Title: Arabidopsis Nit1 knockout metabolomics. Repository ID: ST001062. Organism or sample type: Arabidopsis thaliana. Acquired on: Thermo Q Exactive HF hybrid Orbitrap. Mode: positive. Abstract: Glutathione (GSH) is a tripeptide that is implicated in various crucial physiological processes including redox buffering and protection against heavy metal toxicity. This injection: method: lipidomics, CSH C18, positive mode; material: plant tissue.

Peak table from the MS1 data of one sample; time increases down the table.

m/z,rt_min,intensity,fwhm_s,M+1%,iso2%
226.8838,5.28,1.4e6,6,37,-
994.6287,5.28,1.2e6,5,60,38
227.1344,5.28,1.0e6,6,-,-
578.5233,5.28,4.0e6,5,-,-
771.5164,5.28,3.2e6,2,41,-
749.5342,5.28,2.5e6,5,57,-
826.5961,5.28,1.4e6,4,44,9
953.6176,5.29,3.1e6,3,63,18
948.6622,5.29,2.3e6,3,56,17
921.5026,5.29,5.8e5,3,87,-
193.1430,5.29,4.8e5,3,-,-
695.4653,5.30,6.1e5,3,-,-
704.5232,5.30,3.5e6,2,36,10
484.4519,5.30,2.6e6,3,37,-
301.1412,5.30,1.8e6,8,-,-
747.6099,5.30,1.4e6,5,57,18
814.5606,5.30,1.4e6,3,-,-
214.1017,5.30,1.3e6,11,-,-
714.5073,5.30,9.4e5,5,49,-
794.5680,5.30,7.6e5,3,51,-
585.4503,5.30,7.4e5,3,35,-
575.5048,5.30,5.1e5,2,-,-
580.4943,5.31,4.1e6,2,39,12
606.5101,5.31,3.9e6,4,-,-
905.5802,5.31,3.5e6,3,61,-
758.5699,5.31,2.6e6,5,51,-
953.5312,5.31,2.4e6,2,65,33
765.6185,5.31,2.4e6,5,40,18
887.5673,5.31,2.1e6,3,60,14
185.6313,5.31,2.1e6,3,-,-
800.6557,5.31,1.8e6,5,56,17
690.5086,5.31,1.5e6,5,54,10
185.6367,5.31,1.4e6,3,-,-
601.5192,5.31,1.4e6,3,39,-
816.6512,5.31,1.2e6,6,-,-
187.0619,5.31,1.0e6,24,-,-
747.5761,5.31,7.7e5,4,30,-
185.8875,5.31,6.4e5,2,-,-
797.5199,5.31,5.7e5,7,-,-
712.4931,5.31,5.4e5,9,23,-
627.5519,5.31,5.1e5,6,-,-
888.6329,5.32,1.5e6,3,47,-
185.8821,5.32,9.5e5,3,-,-
756.5543,5.33,2.9e6,5,43,-
889.5122,5.33,2.4e6,3,71,41
236.1680,5.33,1.9e6,23,-,-
746.5755,5.33,1.7e6,4,-,-
607.5134,5.33,1.3e6,4,24,-
685.5549,5.33,9.2e5,6,55,12
583.4159,5.33,5.8e5,6,52,-
786.6013,5.34,3.7e6,3,48,10
751.5338,5.34,2.2e6,6,44,13
664.6040,5.34,2.2e6,8,51,12
812.5808,5.34,1.3e6,4,48,-
786.5049,5.34,1.1e6,3,31,-
766.5268,5.34,7.6e5,3,-,-
436.3426,5.34,7.2e5,9,-,-
611.4651,5.34,6.9e5,4,56,-
605.5154,5.34,6.9e5,3,-,-
820.5860,5.34,5.5e5,3,-,-
769.4886,5.34,5.2e5,5,63,-
708.6317,5.34,5.0e5,5,51,-
933.5759,5.34,4.9e5,4,64,-
324.2173,5.35,2.6e6,12,22,-
406.7942,5.35,1.3e6,3,42,-
445.3682,5.36,2.5e6,4,34,-
805.6114,5.38,5.5e5,7,-,-
815.5658,5.38,2.0e6,3,54,18
484.4521,5.38,2.0e6,3,34,7
810.6094,5.38,1.7e6,4,-,-
551.5044,5.38,1.4e6,3,43,-
692.6370,5.38,1.3e6,5,49,14
423.3991,5.38,1.3e6,3,35,-
567.4208,5.38,1.0e6,4,51,-
478.3899,5.38,7.5e5,7,28,-
314.2775,5.38,6.8e5,3,-,-
512.4837,5.38,6.6e5,3,33,-
209.0812,5.38,5.5e5,5,-,-
740.5482,5.38,5.2e5,2,-,-
477.4465,5.38,5.1e5,2,-,-
214.0740,5.39,5.3e5,9,-,-
669.5594,5.40,1.7e6,3,53,15
441.4097,5.40,6.1e5,3,31,-
653.4550,5.41,6.3e5,3,-,-
660.5583,5.42,2.7e6,3,46,-
615.4992,5.42,2.6e6,3,44,9
522.5981,5.42,1.6e6,3,32,-
538.5204,5.42,1.0e6,3,32,-
811.6120,5.42,9.0e5,5,-,-
659.5369,5.42,7.3e5,3,-,-
158.1285,5.42,7.1e5,3,-,-
335.2588,5.42,4.9e5,2,-,-
788.6264,5.43,5.0e6,3,50,17
773.5326,5.43,2.6e6,2,43,10
745.5934,5.43,1.4e6,12,45,-
131.1626,5.43,1.4e6,9,-,-
489.3946,5.43,9.8e5,4,-,-
597.4891,5.43,7.8e5,3,-,-
626.5730,5.43,7.6e5,2,52,-
903.5656,5.43,7.3e5,2,-,-
763.6763,5.43,6.8e5,2,-,-
490.3981,5.43,5.6e5,3,-,-
887.5648,5.43,5.1e5,3,-,-
190.1431,5.43,4.2e6,3,12,-
190.1487,5.43,2.9e6,3,-,-
190.3938,5.43,2.1e6,3,-,-
190.3994,5.43,1.3e6,3,-,-
815.6434,5.43,8.8e5,6,-,-
745.6673,5.43,6.6e5,2,-,-
684.5579,5.43,6.0e5,3,-,-
184.0736,5.43,5.7e5,3,-,-
340.2934,5.44,8.2e5,4,-,-
593.5149,5.45,3.1e6,3,47,15
311.2585,5.45,2.6e6,3,25,-
577.5205,5.45,1.5e6,4,45,-
193.1451,5.45,9.6e5,3,-,-
755.5675,5.45,6.2e5,3,-,-
753.5569,5.45,5.6e5,3,-,-
575.5044,5.46,5.1e6,3,42,-
339.2900,5.46,3.9e6,4,-,-
304.2121,5.46,5.8e5,3,-,-
193.1507,5.46,5.8e5,3,-,-
263.2375,5.46,5.5e5,3,-,-
337.2742,5.47,3.6e6,3,25,-
942.6221,5.48,3.9e6,6,36,9
800.6244,5.48,2.3e6,4,51,-
756.5543,5.48,1.4e6,4,61,-
793.5236,5.48,8.8e5,4,52,-
1194.8197,5.49,4.4e6,3,82,26
512.4835,5.49,4.3e6,3,45,8
477.4464,5.49,1.2e6,3,35,-
854.5915,5.49,7.8e5,4,53,-
748.6611,5.50,6.1e5,3,75,24
556.5310,5.51,3.6e6,3,43,7
478.3899,5.51,8.5e5,6,25,-
578.5127,5.51,7.4e5,3,32,-
209.0812,5.51,6.2e5,6,-,-
681.6021,5.52,7.2e5,11,-,-
800.6569,5.53,6.6e5,4,-,-
619.5306,5.53,5.6e5,4,-,-
131.1628,5.54,1.4e6,2,-,-
206.0896,5.54,9.7e5,61,-,-
594.5103,5.54,1.6e6,4,35,-
200.0740,5.54,7.1e5,23,-,-
692.5234,5.54,5.8e5,4,42,-
301.1413,5.55,2.6e6,6,-,-
392.2881,5.55,2.2e6,35,-,-
929.5052,5.55,2.1e6,4,70,43
552.4333,5.55,1.6e6,4,57,15
840.6569,5.55,9.3e5,6,51,19
413.2669,5.55,7.7e5,5,12,-
436.3428,5.55,6.8e5,7,37,-
325.2210,5.55,6.4e5,6,-,-
765.6184,5.55,5.4e5,5,-,-
810.6254,5.55,5.2e5,2,60,-
658.5414,5.55,5.2e5,2,-,-
905.5806,5.56,4.9e6,4,-,-
740.5479,5.56,4.2e6,3,50,14
214.0803,5.56,1.2e6,21,-,-
214.1021,5.57,1.3e6,46,-,-
247.1669,5.57,5.7e5,8,-,-
809.0850,5.58,3.2e6,3,13,-
906.5841,5.58,2.8e6,4,35,-
184.0736,5.58,1.0e6,4,-,-
876.5723,5.58,8.9e5,5,38,-
797.5922,5.58,2.3e6,3,118,-
799.0961,5.58,6.4e5,2,-,-
196.6528,5.59,3.5e6,3,13,-
196.8976,5.59,2.6e6,3,-,-
490.4261,5.59,1.7e6,3,30,-
196.9035,5.59,1.6e6,3,-,-
824.5565,5.59,7.1e5,4,50,-
533.4210,5.60,5.6e5,4,-,-
341.3057,5.60,5.4e5,6,-,-
381.3157,5.62,4.8e5,4,-,-
902.6494,5.63,3.2e6,3,69,24
680.5994,5.63,1.8e6,6,-,-
740.5206,5.63,1.8e6,3,42,-
838.5585,5.63,1.0e6,6,43,-
834.2214,5.63,9.4e5,3,76,82
834.6004,5.64,1.2e6,3,46,-
999.2918,5.64,6.0e5,3,91,52
436.3427,5.64,6.0e5,15,-,-
998.2898,5.64,5.5e5,3,-,-
325.2210,5.64,5.3e5,16,-,-
868.6442,5.64,5.1e5,4,-,-
924.6310,5.64,5.0e5,3,-,-
765.5495,5.64,5.2e5,3,-,-
413.2668,5.65,8.3e5,8,-,-
828.6882,5.65,6.8e5,5,63,-
765.6186,5.65,6.1e5,5,-,-
610.1851,5.65,4.9e5,3,48,36
141.0006,5.66,3.9e6,20,-,-
200.0740,5.66,7.1e5,34,-,-
214.1056,5.66,6.0e5,43,-,-
819.5396,5.66,4.9e5,3,-,-
619.5306,5.67,1.2e6,4,41,15
159.0306,5.67,7.9e5,23,-,-
611.5561,5.67,4.3e6,7,49,12
664.6039,5.67,2.1e6,5,50,15
805.6122,5.67,1.8e6,5,49,22
414.3735,5.67,9.0e5,3,35,-
662.5880,5.67,5.3e5,8,-,-
629.5668,5.68,3.7e6,4,46,13
156.1134,5.68,9.9e5,38,-,-
692.6372,5.68,8.2e5,5,59,10
656.5834,5.68,5.3e5,4,44,-
685.5561,5.68,5.0e5,6,39,-
279.1529,5.69,5.4e5,3,-,-
669.5594,5.70,2.0e6,5,55,-
622.5414,5.70,5.3e5,3,38,-
549.5401,5.70,4.8e5,3,30,-
829.5815,5.70,1.8e6,4,54,19
905.5804,5.70,9.5e5,4,63,19
627.5513,5.70,9.3e5,7,53,-
929.6175,5.70,6.3e5,3,61,-
913.5099,5.70,5.2e5,3,83,45
301.1414,5.71,3.2e6,8,19,-
891.5283,5.72,3.8e6,4,72,34
550.4477,5.72,9.7e5,4,42,-
824.6252,5.72,7.7e5,5,63,-
667.5451,5.72,6.9e5,4,47,-
774.2546,5.72,6.2e5,3,61,50
533.4210,5.72,5.6e5,4,32,-
767.6563,5.72,5.5e5,4,-,-
214.0804,5.73,1.4e6,16,-,-
812.6932,5.74,3.3e6,5,63,19
814.6308,5.74,2.7e6,5,48,14
151.0756,5.74,1.9e6,4,16,-
766.6530,5.74,1.3e6,5,-,-
811.6732,5.74,1.2e6,4,-,-
887.5678,5.74,1.2e6,5,46,13
767.6316,5.75,2.4e6,3,63,20
788.5191,5.75,1.0e6,6,40,-
805.5872,5.75,6.9e5,3,64,-
214.0743,5.76,6.8e5,10,-,-
547.3465,5.76,6.5e5,3,54,-
828.6562,5.76,1.8e6,7,64,18
850.6392,5.76,1.7e6,7,58,17
515.4135,5.76,1.0e6,5,32,-
758.5706,5.76,9.5e5,4,44,-
901.5493,5.76,7.2e5,4,67,-
186.1353,5.76,5.5e5,4,-,-
769.4876,5.76,4.8e5,9,59,-
532.4404,5.77,3.3e6,5,37,-
760.5857,5.77,1.1e6,3,55,-
919.5586,5.77,7.7e5,3,70,36
159.0113,5.77,7.6e5,59,-,-
792.5672,5.77,6.0e5,3,-,-
896.6747,5.77,5.6e5,5,58,-
540.5359,5.78,1.8e6,3,40,-
800.6172,5.78,1.1e6,3,56,16
993.6501,5.79,1.8e6,3,63,17
770.5709,5.79,1.7e6,3,44,-
868.6077,5.79,1.3e6,6,51,16
791.5662,5.79,1.2e6,4,-,-
834.5999,5.79,7.4e5,3,62,-
747.6083,5.79,7.0e5,8,-,-
537.3956,5.79,5.4e5,5,-,-
842.5919,5.81,3.9e6,6,53,15
478.3898,5.81,8.1e5,6,-,-
413.2669,5.81,7.5e5,4,38,-
680.5981,5.81,6.4e5,6,49,30
302.1450,5.81,5.7e5,3,-,-
988.6947,5.81,5.4e5,4,55,-
451.3577,5.82,2.1e6,4,40,7
864.5736,5.82,1.0e6,4,50,14
551.4257,5.82,8.5e5,4,42,-
503.4100,5.82,6.0e5,3,34,-
659.5385,5.84,7.5e5,8,52,-
242.1210,5.84,6.2e5,58,-,-
654.5828,5.84,5.1e5,9,-,-
151.0755,5.84,6.0e5,3,-,-
228.1052,5.84,5.9e5,43,-,-
573.4882,5.85,2.9e6,3,33,9
629.4552,5.85,2.3e6,3,41,11
335.2583,5.85,2.0e6,3,26,-
152.1324,5.85,9.3e5,3,-,-
671.4399,5.85,7.0e5,3,-,-
152.3793,5.85,5.7e5,3,-,-
766.6526,5.85,5.5e5,3,-,-
678.6036,5.85,5.5e5,2,-,-
153.3672,5.85,5.1e5,3,-,-
789.6166,5.86,4.3e6,3,57,15
313.2739,5.86,2.2e6,3,21,-
152.1285,5.86,1.5e6,3,-,-
619.5457,5.86,6.6e5,8,53,-
796.6380,5.86,5.3e5,3,52,-
662.5734,5.86,9.4e5,3,52,-
617.5144,5.86,9.1e5,3,-,-
337.2746,5.86,5.4e5,3,-,-
767.6327,5.87,7.0e5,3,70,-
618.5178,5.87,6.1e5,2,-,-
903.5626,5.87,5.3e5,3,56,-
535.5285,5.88,1.7e6,4,-,-
1165.0091,5.88,1.2e6,2,81,36
753.5494,5.88,7.7e5,4,-,-
748.5922,5.88,6.3e5,3,-,-
607.3909,5.89,5.3e5,3,59,-
731.4925,5.89,5.0e5,4,68,-
165.8605,5.90,1.2e6,4,-,-
165.8650,5.90,8.5e5,4,-,-
166.1113,5.90,5.3e5,4,-,-
574.5177,5.91,4.6e6,4,35,8
707.4923,5.91,3.1e6,3,-,-
778.5908,5.91,2.8e6,4,54,-
736.5439,5.91,1.8e6,4,39,-
800.6562,5.91,1.1e6,7,-,-
788.6168,5.91,1.1e6,4,-,-
800.6175,5.91,1.1e6,3,53,-
856.6070,5.91,8.6e5,4,60,35
805.6126,5.91,6.9e5,5,63,-
722.5308,5.91,6.3e5,3,-,-
170.1171,5.91,5.9e5,4,-,-
701.4105,5.91,5.6e5,4,51,-
848.5057,5.91,5.1e5,3,70,25
812.5806,5.91,5.0e5,5,55,-
887.5672,5.91,1.1e6,5,71,25
406.7941,5.91,7.4e5,5,45,-
131.1626,5.92,1.5e6,16,6,-
801.6591,5.93,7.1e5,7,-,-
669.5591,5.93,6.0e5,6,45,-
313.2741,5.96,3.6e6,3,22,-
339.2899,5.96,2.8e6,3,23,-
577.5198,5.96,2.5e6,3,41,-
802.6413,5.96,1.5e6,3,51,17
611.5565,5.96,1.3e6,4,50,16
629.5668,5.96,1.3e6,4,52,20
664.6038,5.96,1.1e6,3,54,13
595.5302,5.96,9.4e5,3,-,-
795.5394,5.96,9.0e5,4,53,12
690.6200,5.96,6.4e5,6,62,-
837.5236,5.96,5.4e5,4,46,45
792.5542,5.96,5.1e5,4,46,-
144.1749,5.96,5.0e5,18,-,-
770.5710,5.96,2.4e6,3,47,13
420.8098,5.96,6.5e5,3,53,-
214.0742,5.98,5.1e5,14,-,-
909.5386,5.99,9.0e5,5,73,45
302.1449,5.99,6.6e5,10,8,-
865.5275,5.99,5.0e5,4,66,-
596.5273,5.99,9.2e5,4,46,-
762.6019,6.00,2.7e6,3,52,14
812.6942,6.00,1.5e6,7,65,20
475.4306,6.00,9.6e5,3,33,-
627.5513,6.00,5.5e5,7,50,-
944.6378,6.01,4.1e6,4,36,9
938.6792,6.01,3.7e6,4,61,19
766.6538,6.01,9.0e5,3,57,21
151.0756,6.01,6.4e5,7,-,-
667.5449,6.01,5.2e5,4,49,-
131.1630,6.02,1.3e6,2,-,-
325.2210,6.02,5.6e5,14,-,-
301.1414,6.04,3.5e6,10,-,-
768.5787,6.04,1.9e6,4,55,18
413.2668,6.04,8.7e5,10,34,-
903.5645,6.04,2.9e6,3,61,23
787.6014,6.04,8.2e5,3,-,-
925.5393,6.04,8.1e5,4,71,35
436.3426,6.04,6.8e5,14,-,-
765.6181,6.04,6.6e5,8,-,-
812.5788,6.04,6.3e5,4,60,21
782.6462,6.05,2.6e6,5,61,-
350.2547,6.05,7.7e5,60,21,28
767.6343,6.07,3.4e6,3,58,15
810.5996,6.07,1.4e6,4,47,-
654.6045,6.08,4.0e6,3,42,10
681.6247,6.08,2.5e6,5,-,-
236.1679,6.08,1.9e6,14,-,-
811.6727,6.08,1.1e6,4,-,-
478.3900,6.08,8.3e5,12,37,-
695.6136,6.08,5.6e5,8,59,-
197.1508,6.08,4.9e5,3,-,-
129.1024,6.08,4.8e5,6,-,-
188.0551,6.09,6.1e5,31,-,-
191.0706,6.09,5.8e5,4,-,-
1001.6708,6.09,5.4e5,3,80,-
563.5198,6.09,5.2e5,3,32,-
814.6335,6.10,1.1e6,4,-,-
852.6493,6.10,1.1e6,3,44,-
969.6496,6.10,8.7e5,3,52,25
209.0811,6.10,7.5e5,9,-,-
769.4878,6.10,6.5e5,6,36,-
800.6250,6.10,4.1e6,4,49,14
549.5402,6.10,5.8e5,4,52,-
258.0979,6.11,6.3e5,59,-,-
214.1021,6.12,9.7e5,6,-,-
187.0578,6.12,6.0e5,33,-,-
907.5346,6.12,3.2e6,3,54,23
366.2644,6.12,1.4e6,14,27,-
281.1654,6.12,8.0e5,35,-,-
753.6169,6.12,7.3e5,3,37,-
891.5288,6.12,6.9e5,3,-,-
815.6370,6.12,5.8e5,4,-,-
856.6075,6.13,7.6e5,3,59,-
682.6281,6.13,6.9e5,6,-,-
407.3679,6.13,6.1e5,3,-,-
915.5261,6.15,2.6e6,9,75,35
908.2358,6.15,6.1e5,2,58,74
886.2448,6.15,6.0e5,3,-,-
